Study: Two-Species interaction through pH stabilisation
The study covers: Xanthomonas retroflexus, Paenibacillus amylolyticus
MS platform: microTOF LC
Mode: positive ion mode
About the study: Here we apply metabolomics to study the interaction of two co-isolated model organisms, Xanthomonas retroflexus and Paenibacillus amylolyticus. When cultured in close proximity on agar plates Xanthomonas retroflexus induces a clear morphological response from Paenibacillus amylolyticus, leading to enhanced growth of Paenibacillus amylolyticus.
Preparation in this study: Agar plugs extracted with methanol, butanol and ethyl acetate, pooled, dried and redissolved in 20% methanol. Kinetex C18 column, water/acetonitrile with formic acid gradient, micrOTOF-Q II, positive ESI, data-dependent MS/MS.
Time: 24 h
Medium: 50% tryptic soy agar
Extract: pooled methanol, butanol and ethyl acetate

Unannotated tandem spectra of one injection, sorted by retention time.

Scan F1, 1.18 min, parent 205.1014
{91.0548, 7.1}; {115.0572, 62.7}; {117.0610, 23.1}; {118.0674, 100.0}; {119.0714, 17.4}
{130.0669, 26.9}; {132.0822, 26.2}; {142.0676, 36.9}; {143.0748, 71.8}; {144.0811, 39.1}
{146.0626, 63.5}; {159.0941, 9.3}; {170.0631, 21.0}; {188.0761, 5.5}

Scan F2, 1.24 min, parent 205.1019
{91.0555, 8.9}; {115.0560, 62.6}; {116.0600, 9.8}; {117.0604, 28.5}; {118.0673, 100.0}
{130.0677, 26.0}; {132.0839, 24.6}; {142.0673, 36.5}; {143.0743, 66.2}; {144.0820, 39.7}
{146.0639, 55.0}; {159.0935, 10.2}; {170.0626, 14.6}; {188.0714, 11.5}

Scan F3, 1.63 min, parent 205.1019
{91.0547, 9.1}; {115.0563, 47.2}; {116.0596, 7.4}; {117.0614, 27.7}; {118.0673, 100.0}
{119.0708, 10.2}; {130.0677, 30.8}; {132.0823, 21.0}; {142.0676, 35.2}; {143.0748, 53.9}
{144.0817, 38.7}; {146.0630, 51.7}; {159.0948, 10.4}; {170.0625, 17.1}

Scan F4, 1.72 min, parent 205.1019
{115.0566, 49.8}; {117.0610, 25.2}; {118.0672, 100.0}; {119.0701, 11.5}; {130.0666, 18.6}
{132.0824, 26.9}; {142.0672, 33.9}; {143.0739, 65.7}; {144.0816, 30.2}; {146.0620, 58.5}
{147.0653, 9.4}; {159.0952, 11.2}; {170.0626, 18.4}; {188.0720, 9.9}

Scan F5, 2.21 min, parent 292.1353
{115.0567, 5.7}; {118.0685, 14.7}; {130.0696, 9.3}; {131.0732, 5.9}; {132.0799, 14.2}
{136.0774, 15.5}; {142.0656, 7.4}; {144.0828, 13.7}; {146.0617, 78.8}; {147.0655, 10.0}
{159.0950, 23.6}; {170.0643, 10.8}; {188.0736, 100.0}; {189.0748, 16.2}

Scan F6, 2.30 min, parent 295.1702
{91.0543, 24.8}; {107.0490, 4.2}; {110.0707, 4.7}; {118.0680, 5.2}; {119.0508, 52.6}
{120.0759, 5.2}; {136.0775, 100.0}; {137.0811, 15.4}; {146.0630, 6.5}; {188.0750, 7.3}

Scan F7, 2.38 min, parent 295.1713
{91.0548, 18.7}; {92.0586, 4.3}; {109.0673, 3.1}; {118.0650, 4.4}; {119.0509, 46.0}
{136.0785, 100.0}; {137.0812, 14.3}

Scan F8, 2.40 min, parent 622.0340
{269.9378, 2.7}; {289.9478, 1.9}; {331.9584, 3.6}; {351.9630, 2.1}; {393.9712, 5.6}
{413.9794, 3.8}; {415.9709, 3.0}; {455.9950, 3.2}; {475.9922, 3.3}; {477.9888, 6.3}
{540.0067, 15.9}; {541.0067, 3.1}; {558.0167, 6.2}; {622.0303, 100.0}

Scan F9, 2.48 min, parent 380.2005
{112.0876, 9.9}; {130.0518, 19.9}; {157.1090, 4.6}; {183.1316, 8.9}; {200.1529, 14.9}
{213.0882, 17.5}; {227.1187, 19.3}; {255.1117, 19.5}; {272.1383, 100.0}; {273.1411, 18.7}
{315.1810, 49.0}; {316.1789, 7.6}; {375.1816, 34.8}; {376.1825, 5.0}

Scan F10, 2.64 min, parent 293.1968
{99.0467, 6.0}; {101.0241, 5.4}; {102.0931, 30.0}; {123.1204, 15.9}; {136.0657, 11.5}
{145.0515, 47.2}; {146.0567, 4.7}; {193.1443, 3.7}; {202.1104, 100.0}; {203.1138, 9.2}
{228.1240, 5.5}

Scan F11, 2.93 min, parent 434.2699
{129.1051, 48.1}; {141.1059, 17.3}; {147.0814, 27.4}; {216.1355, 37.1}; {217.1340, 28.5}
{227.1093, 19.9}; {244.1337, 100.0}; {245.1317, 26.9}; {256.1674, 26.6}; {263.1431, 21.8}
{270.1857, 18.1}; {297.1949, 23.3}; {315.2056, 23.8}; {369.2527, 17.3}

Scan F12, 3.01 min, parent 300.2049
{99.0446, 15.0}; {102.0924, 47.1}; {110.0751, 8.4}; {115.0415, 8.9}; {123.1197, 21.3}
{126.0581, 7.3}; {145.0513, 50.0}; {146.0553, 5.1}; {159.0682, 17.8}; {202.1105, 100.0}
{203.1155, 9.1}; {216.1251, 47.0}; {217.1300, 5.6}; {228.1248, 6.6}

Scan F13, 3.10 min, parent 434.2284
{110.0739, 83.3}; {129.1054, 56.2}; {166.0673, 14.6}; {176.1203, 29.0}; {202.1097, 25.6}
{207.1536, 17.3}; {221.1429, 14.5}; {226.1219, 33.4}; {235.1243, 15.6}; {244.1323, 13.9}
{251.1540, 19.4}; {263.1410, 100.0}; {337.1516, 26.9}; {355.1653, 15.2}

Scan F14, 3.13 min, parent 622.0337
{269.9416, 2.2}; {289.9459, 2.5}; {311.9510, 1.9}; {331.9574, 2.3}; {351.9639, 2.5}
{393.9708, 4.8}; {413.9767, 3.5}; {415.9705, 3.8}; {455.9855, 4.0}; {475.9924, 4.6}
{477.9906, 5.2}; {540.0063, 14.8}; {558.0164, 5.7}; {622.0297, 100.0}

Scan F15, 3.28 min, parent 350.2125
{99.0429, 8.9}; {102.0926, 11.8}; {120.0837, 10.5}; {123.1200, 17.2}; {130.0701, 8.6}
{143.0981, 31.5}; {145.0529, 45.4}; {159.0679, 17.9}; {202.1109, 100.0}; {203.1153, 12.6}
{216.1259, 37.4}; {228.1293, 11.1}; {245.1509, 8.7}; {324.2189, 10.9}

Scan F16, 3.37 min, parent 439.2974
{116.0733, 11.2}; {183.1522, 63.9}; {184.1536, 7.6}; {211.1473, 100.0}; {212.1498, 13.0}
{229.1581, 33.0}; {230.1618, 4.8}; {324.2291, 6.4}; {326.2088, 16.9}

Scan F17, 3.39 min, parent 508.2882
{127.0900, 19.1}; {136.0780, 64.9}; {155.0847, 44.2}; {183.1525, 34.5}; {217.1356, 47.3}
{229.1573, 100.0}; {230.1595, 17.1}; {233.1319, 20.6}; {240.1727, 16.6}; {244.1676, 82.3}
{245.1370, 23.5}; {252.1359, 29.2}; {337.2255, 64.9}; {365.2197, 35.7}

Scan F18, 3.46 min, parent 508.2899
{120.0834, 23.6}; {136.0779, 58.4}; {155.0841, 59.1}; {183.1512, 37.1}; {217.1361, 75.7}
{226.1552, 15.3}; {233.1312, 34.8}; {240.1736, 19.6}; {244.1680, 100.0}; {252.1371, 42.8}
{261.1273, 18.4}; {337.2248, 94.9}; {338.2281, 23.1}; {365.2191, 51.0}

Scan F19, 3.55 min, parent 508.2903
{120.0839, 19.3}; {136.0789, 36.2}; {155.0860, 47.5}; {183.1508, 41.9}; {217.1358, 57.8}
{233.1320, 29.4}; {240.1723, 22.9}; {244.1684, 100.0}; {245.1385, 18.1}; {252.1368, 42.3}
{261.1271, 24.7}; {337.2250, 97.1}; {338.2277, 21.3}; {365.2196, 62.3}

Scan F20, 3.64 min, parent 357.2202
{99.0449, 12.3}; {102.0927, 6.0}; {115.0420, 15.2}; {123.1198, 13.6}; {143.0971, 25.2}
{145.0515, 29.7}; {159.0682, 36.3}; {184.1314, 10.4}; {202.1105, 75.8}; {203.1146, 11.3}
{216.1262, 100.0}; {217.1308, 14.7}; {228.1277, 7.1}; {324.2233, 8.8}

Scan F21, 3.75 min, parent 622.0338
{261.1569, 2.6}; {289.9471, 2.5}; {318.1844, 2.9}; {326.2097, 2.6}; {331.9565, 3.0}
{393.9707, 6.2}; {413.9796, 3.3}; {415.9705, 3.0}; {455.9905, 3.1}; {475.9932, 4.3}
{477.9895, 5.1}; {540.0063, 16.8}; {558.0173, 3.9}; {622.0308, 100.0}

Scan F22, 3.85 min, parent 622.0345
{189.0918, 2.4}; {233.1668, 2.8}; {261.1613, 3.1}; {318.1836, 3.3}; {331.9545, 2.8}
{393.9671, 5.2}; {413.9780, 3.1}; {415.9726, 3.6}; {455.9899, 2.6}; {475.9916, 5.3}
{477.9872, 6.6}; {540.0053, 15.0}; {558.0203, 5.3}; {622.0294, 100.0}

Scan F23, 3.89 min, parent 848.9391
{120.0825, 5.9}; {226.1257, 5.3}; {244.1314, 31.6}; {245.1315, 6.0}; {263.1378, 7.5}
{341.1850, 100.0}; {342.1877, 13.1}; {360.1897, 4.8}; {363.1793, 4.9}; {474.2096, 16.2}
{475.2057, 4.4}; {488.2490, 4.6}; {490.2417, 3.7}; {684.3462, 13.6}

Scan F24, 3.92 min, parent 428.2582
{169.1362, 24.3}; {171.1164, 22.9}; {197.1330, 37.4}; {199.1116, 39.5}; {202.1107, 26.0}
{263.1398, 40.8}; {280.1673, 25.3}; {284.6866, 18.6}; {285.1858, 19.3}; {296.1991, 32.7}
{298.1786, 100.0}; {299.1822, 15.5}; {369.2491, 13.8}; {397.2457, 49.2}

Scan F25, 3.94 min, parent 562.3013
{120.0826, 40.7}; {129.1040, 19.2}; {169.1367, 10.4}; {209.0943, 13.3}; {217.1372, 14.8}
{226.1577, 47.6}; {245.1301, 13.2}; {263.1403, 100.0}; {264.1453, 22.2}; {303.1791, 11.6}
{326.1726, 17.8}; {373.2221, 17.5}; {389.2175, 11.3}; {536.2862, 20.2}

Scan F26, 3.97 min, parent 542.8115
{119.0846, 5.6}; {169.1367, 16.6}; {197.1314, 27.3}; {217.1345, 8.7}; {226.1590, 5.9}
{230.1158, 34.4}; {263.1408, 100.0}; {264.1432, 18.1}; {296.1972, 24.0}; {298.1789, 10.6}
{331.1643, 9.3}; {360.1932, 41.1}; {361.1953, 11.1}; {397.2420, 5.6}

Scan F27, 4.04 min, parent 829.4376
{209.0944, 9.7}; {226.1222, 22.7}; {244.1325, 38.8}; {245.1332, 6.6}; {323.1745, 8.3}
{341.1838, 100.0}; {342.1875, 16.7}; {395.2296, 10.8}; {406.2090, 7.9}; {434.2046, 23.0}
{435.2061, 6.6}; {526.2697, 11.0}; {531.2549, 6.9}; {673.3360, 10.4}

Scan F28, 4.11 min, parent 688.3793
{116.0733, 10.9}; {155.0850, 14.4}; {169.1365, 100.0}; {170.1384, 13.1}; {197.1310, 30.0}
{217.1360, 10.9}; {241.0883, 12.6}; {338.1385, 81.1}; {339.1433, 18.1}; {409.2094, 59.5}
{410.2326, 14.7}; {437.2042, 54.2}; {438.2069, 11.2}; {573.3124, 10.3}

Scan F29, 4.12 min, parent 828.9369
{209.0944, 13.2}; {226.1229, 24.7}; {244.1327, 43.0}; {296.1635, 7.6}; {323.1748, 10.2}
{341.1840, 100.0}; {342.1875, 19.6}; {395.2308, 9.5}; {406.2112, 8.0}; {434.2038, 24.7}
{435.2058, 6.2}; {526.2715, 10.9}; {531.2566, 6.2}; {673.3360, 13.3}

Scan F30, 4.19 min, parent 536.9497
{120.0842, 16.3}; {129.1047, 29.0}; {136.0803, 11.0}; {169.1353, 18.3}; {217.1358, 32.6}
{226.1584, 54.9}; {240.1384, 26.7}; {245.1306, 24.3}; {258.1462, 12.6}; {263.1431, 100.0}
{264.1485, 12.5}; {326.1733, 16.3}; {371.1866, 13.0}; {389.1982, 16.4}

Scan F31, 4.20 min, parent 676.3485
{120.0836, 12.4}; {129.1035, 11.0}; {181.1016, 10.4}; {201.1096, 7.7}; {209.0936, 8.3}
{217.1359, 13.6}; {226.1576, 25.0}; {229.1083, 6.1}; {245.1314, 10.2}; {263.1426, 100.0}
{264.1434, 15.4}; {326.1743, 8.4}; {376.1726, 13.8}; {389.2220, 9.1}

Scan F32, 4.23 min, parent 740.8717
{129.1076, 6.7}; {166.0880, 6.2}; {185.0964, 10.2}; {217.1355, 30.3}; {218.1409, 6.9}
{226.1562, 29.0}; {233.0982, 19.0}; {245.1288, 12.1}; {261.0950, 10.2}; {263.1417, 100.0}
{264.1433, 15.1}; {360.1924, 7.5}; {389.2192, 9.6}; {714.3863, 5.7}

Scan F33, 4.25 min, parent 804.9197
{120.0822, 9.3}; {166.0903, 9.7}; {181.1030, 9.2}; {217.1347, 7.8}; {226.1551, 20.7}
{229.1506, 7.4}; {240.1348, 8.7}; {245.1273, 8.1}; {263.1406, 100.0}; {264.1449, 14.6}
{326.1785, 7.6}; {360.1912, 19.9}; {362.1889, 7.4}; {389.1968, 9.8}

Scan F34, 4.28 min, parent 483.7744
{169.1361, 53.9}; {197.1319, 66.2}; {263.1416, 100.0}; {264.1425, 20.0}; {292.1328, 18.7}
{294.1844, 13.8}; {296.2002, 80.5}; {297.2034, 13.3}; {310.1429, 27.1}; {360.1934, 42.4}
{381.2172, 22.2}; {393.2515, 14.9}; {395.2665, 37.4}; {409.2099, 30.4}

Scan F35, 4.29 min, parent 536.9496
{120.0815, 16.1}; {129.1056, 29.4}; {136.0784, 17.1}; {169.1356, 16.4}; {197.1316, 11.3}
{217.1359, 31.4}; {226.1576, 41.4}; {240.1377, 25.3}; {245.1311, 23.3}; {263.1422, 100.0}
{306.2185, 12.5}; {326.1732, 13.5}; {371.1971, 18.0}; {389.1996, 15.7}

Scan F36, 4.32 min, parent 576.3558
{127.0891, 15.3}; {155.0849, 30.9}; {183.1522, 21.5}; {231.1733, 26.2}; {313.6932, 14.7}
{331.1953, 25.4}; {342.2053, 39.6}; {342.7086, 19.3}; {356.2005, 26.7}; {390.7319, 100.0}
{391.2334, 37.5}; {404.7309, 76.8}; {405.2308, 40.7}; {410.2503, 26.0}

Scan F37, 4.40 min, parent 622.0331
{289.9466, 1.7}; {329.9572, 1.8}; {331.9567, 2.7}; {351.9625, 1.8}; {393.9698, 3.6}
{413.9779, 2.9}; {415.9745, 2.6}; {455.9865, 4.0}; {475.9923, 3.7}; {477.9916, 7.2}
{540.0036, 17.8}; {541.0092, 1.8}; {558.0166, 3.6}; {622.0304, 100.0}

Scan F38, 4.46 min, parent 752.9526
{183.1526, 3.6}; {195.1140, 3.3}; {211.1473, 6.0}; {263.1417, 64.5}; {264.1440, 7.1}
{308.2009, 5.0}; {360.1938, 100.0}; {361.1966, 25.1}; {362.2015, 3.7}; {409.2433, 3.4}
{638.3505, 4.8}; {751.4348, 3.7}

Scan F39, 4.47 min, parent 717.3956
{169.1349, 24.1}; {245.1167, 100.0}; {246.1214, 10.6}; {292.1305, 14.7}; {310.1426, 24.0}
{342.1839, 21.0}; {381.2148, 39.8}; {409.2088, 55.8}; {410.2109, 16.8}; {455.2657, 23.6}
{480.2812, 13.8}; {508.2751, 31.3}; {583.3242, 35.2}; {584.3271, 11.8}

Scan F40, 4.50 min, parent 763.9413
{126.0570, 3.8}; {183.1511, 16.0}; {195.1145, 5.3}; {211.1477, 13.8}; {263.1415, 48.5}
{264.1439, 10.3}; {308.1986, 7.0}; {360.1932, 100.0}; {361.1988, 23.0}; {362.2001, 4.1}
{382.1733, 5.3}; {707.3941, 14.1}; {707.8995, 13.0}; {708.3977, 5.6}

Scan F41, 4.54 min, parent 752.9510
{195.1142, 3.2}; {197.1314, 3.7}; {211.1483, 4.8}; {263.1415, 57.3}; {264.1464, 9.7}
{308.2012, 4.7}; {360.1941, 100.0}; {361.1961, 22.9}; {409.2433, 3.6}; {638.3527, 4.4}
{751.4362, 3.4}

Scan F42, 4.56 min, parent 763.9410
{183.1514, 8.0}; {195.1149, 4.3}; {211.1469, 21.3}; {263.1425, 46.0}; {264.1430, 6.3}
{308.1980, 6.3}; {360.1933, 100.0}; {361.1977, 27.2}; {362.2005, 4.6}; {527.7985, 6.1}
{707.3970, 14.8}; {707.8974, 14.3}; {708.4036, 7.2}; {708.8932, 4.3}

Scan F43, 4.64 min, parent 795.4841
{183.1526, 42.6}; {199.1091, 60.3}; {209.0954, 51.7}; {211.1461, 70.6}; {227.1066, 50.6}
{231.1734, 100.0}; {280.1688, 70.5}; {308.1623, 44.7}; {326.1740, 59.8}; {393.2470, 67.4}
{421.2451, 39.8}; {439.2553, 40.5}; {441.3050, 48.8}; {478.2666, 33.4}

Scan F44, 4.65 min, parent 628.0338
{136.0783, 94.6}; {169.1357, 26.1}; {181.0993, 76.9}; {183.1503, 20.4}; {197.1311, 28.3}
{211.1462, 13.9}; {231.1722, 48.6}; {258.1043, 16.5}; {264.1357, 14.8}; {275.1042, 22.5}
{280.1664, 12.4}; {292.1305, 100.0}; {293.1342, 23.7}; {421.1748, 30.7}

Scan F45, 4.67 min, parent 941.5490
{136.0786, 39.6}; {169.1368, 16.4}; {181.0992, 35.0}; {197.1322, 21.9}; {211.1475, 24.7}
{231.1738, 22.8}; {275.1060, 24.4}; {292.1323, 100.0}; {293.1315, 17.3}; {324.2306, 14.2}
{421.1721, 83.9}; {422.1734, 19.4}; {441.3081, 45.1}; {731.4397, 14.7}

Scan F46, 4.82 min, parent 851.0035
{169.1363, 38.1}; {183.1523, 15.4}; {197.1319, 10.5}; {211.1469, 30.2}; {231.1736, 44.1}
{324.2299, 13.8}; {338.1376, 42.6}; {409.2094, 55.7}; {410.2159, 10.4}; {437.2044, 100.0}
{438.2070, 23.7}; {441.3080, 30.2}; {550.2875, 25.3}; {607.3077, 10.6}

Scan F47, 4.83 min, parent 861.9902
{169.1370, 36.5}; {183.1512, 14.7}; {197.1305, 12.8}; {211.1471, 14.9}; {231.1729, 28.9}
{338.1370, 34.1}; {409.2100, 37.9}; {437.2033, 59.6}; {438.2081, 19.2}; {441.3058, 19.9}
{500.2892, 15.5}; {649.8175, 15.5}; {650.3196, 15.2}; {861.9897, 100.0}

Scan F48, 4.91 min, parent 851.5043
{169.1351, 32.3}; {183.1520, 16.8}; {197.1306, 12.7}; {211.1461, 33.4}; {231.1739, 50.8}
{324.2304, 17.8}; {338.1371, 48.0}; {409.2085, 65.0}; {410.2117, 12.6}; {437.2030, 100.0}
{438.2076, 21.9}; {441.3075, 27.8}; {461.2690, 12.3}; {550.2858, 23.2}

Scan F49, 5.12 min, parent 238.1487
{108.0824, 6.7}; {109.0702, 5.9}; {119.0880, 5.6}; {121.0909, 9.6}; {136.1137, 36.1}
{137.1115, 5.8}; {148.0774, 43.2}; {149.0807, 6.6}; {162.0900, 4.2}; {178.1244, 100.0}
{179.1285, 10.7}; {238.1453, 10.4}

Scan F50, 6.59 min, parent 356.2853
{96.0820, 12.5}; {142.0885, 26.6}; {143.0882, 3.1}; {310.2757, 100.0}; {311.2789, 30.4}
{312.2811, 4.2}; {356.2821, 3.9}

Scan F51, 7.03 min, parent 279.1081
{152.0641, 24.0}; {165.0721, 30.0}; {166.0773, 12.0}; {167.0883, 100.0}; {176.0649, 21.1}
{177.0718, 40.3}; {178.0790, 74.2}; {179.0849, 26.3}; {194.0758, 20.3}; {195.0827, 74.9}
{196.0844, 14.4}; {205.0759, 28.5}; {223.0795, 23.1}; {224.1246, 10.0}

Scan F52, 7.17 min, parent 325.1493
{152.0661, 15.2}; {165.0701, 16.9}; {166.0769, 16.3}; {167.0889, 100.0}; {177.0730, 50.2}
{178.0795, 60.6}; {179.0862, 38.6}; {194.0752, 18.6}; {195.0821, 92.8}; {196.0862, 18.5}
{205.0690, 78.8}; {223.0780, 83.5}; {224.0827, 16.3}; {233.0665, 28.2}

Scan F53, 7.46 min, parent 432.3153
{172.1148, 13.3}; {200.1098, 13.9}; {218.1204, 50.7}; {219.1227, 7.6}; {246.1143, 8.1}
{264.1237, 3.5}; {386.3055, 100.0}; {387.3092, 25.0}; {388.3135, 4.7}; {432.3109, 8.4}

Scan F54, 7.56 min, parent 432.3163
{172.1146, 12.7}; {200.1093, 10.3}; {218.1202, 43.0}; {219.1231, 5.5}; {246.1143, 7.1}
{386.3060, 100.0}; {387.3098, 21.0}

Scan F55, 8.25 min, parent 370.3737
{100.1133, 34.3}; {101.1152, 4.9}; {142.1618, 100.0}; {143.1643, 14.1}; {202.1825, 57.5}
{203.1859, 5.1}; {370.3687, 61.8}

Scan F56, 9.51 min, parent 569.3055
{229.1593, 36.1}; {230.1627, 6.7}; {247.1682, 3.6}; {275.1202, 100.0}; {276.1236, 15.3}
{368.3540, 8.9}; {481.2843, 24.5}; {482.2874, 9.7}; {569.3012, 13.0}

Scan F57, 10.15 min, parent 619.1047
{289.9454, 5.7}; {329.9584, 8.8}; {331.9532, 11.2}; {351.9678, 5.9}; {393.9745, 13.2}
{413.9770, 10.9}; {415.9732, 10.3}; {455.9937, 13.1}; {457.9792, 5.6}; {475.9971, 18.3}
{477.9887, 22.6}; {540.0054, 66.3}; {558.0167, 19.3}; {619.0992, 100.0}

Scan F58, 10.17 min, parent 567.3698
{157.1028, 22.7}; {219.1765, 28.4}; {251.1441, 23.1}; {307.2076, 26.6}; {308.2127, 4.5}
{363.2701, 100.0}; {364.2733, 16.0}; {513.3692, 9.5}; {567.3727, 9.5}

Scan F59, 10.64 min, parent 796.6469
{235.0533, 7.2}; {291.1150, 20.3}; {292.1168, 5.5}; {338.3387, 4.0}; {347.1778, 100.0}
{348.1817, 25.6}; {349.1838, 4.7}; {403.2409, 55.5}; {404.2458, 11.2}; {459.3055, 11.6}
{460.3031, 6.4}

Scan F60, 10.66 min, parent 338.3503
{93.0699, 57.6}; {100.0764, 61.4}; {107.0864, 80.8}; {111.0886, 60.7}; {114.0932, 56.9}
{121.1041, 73.1}; {135.1194, 86.0}; {149.1350, 90.1}; {153.1303, 55.3}; {163.1505, 56.4}
{296.3338, 100.0}; {297.3382, 56.7}; {303.3075, 78.5}; {321.3159, 95.0}

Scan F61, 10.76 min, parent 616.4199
{112.1138, 17.7}; {158.1200, 100.0}; {159.1228, 10.5}

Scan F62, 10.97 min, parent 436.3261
{433.3461, 16.1}; {434.3551, 4.2}; {436.3212, 100.0}

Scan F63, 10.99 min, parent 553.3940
{369.2052, 3.1}; {551.3740, 10.2}; {553.3876, 100.0}

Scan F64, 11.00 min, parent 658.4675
{154.1617, 16.7}; {200.1674, 100.0}; {201.1695, 11.3}

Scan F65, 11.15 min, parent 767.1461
{223.0685, 6.3}; {299.0659, 6.0}; {300.0637, 4.9}; {355.0699, 6.4}; {357.0686, 5.5}
{400.9840, 6.5}; {401.9825, 5.5}; {402.9837, 7.8}; {418.9977, 7.6}; {419.9948, 6.0}
{420.9933, 7.4}; {476.9981, 5.1}; {491.0512, 6.2}; {767.1356, 100.0}

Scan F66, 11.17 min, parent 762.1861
{149.0473, 32.4}; {167.0578, 29.6}; {223.0671, 44.8}; {225.0473, 29.2}; {281.0544, 44.4}
{299.0625, 58.0}; {355.0707, 68.5}; {400.9865, 100.0}; {401.9821, 32.0}; {415.0356, 40.1}
{418.9955, 87.0}; {419.9954, 37.0}; {475.0023, 54.9}; {489.0545, 44.3}

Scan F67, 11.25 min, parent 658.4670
{154.1608, 18.2}; {200.1667, 100.0}; {201.1694, 12.7}

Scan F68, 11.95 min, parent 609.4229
{369.2098, 3.2}; {441.2232, 3.5}; {609.4138, 100.0}
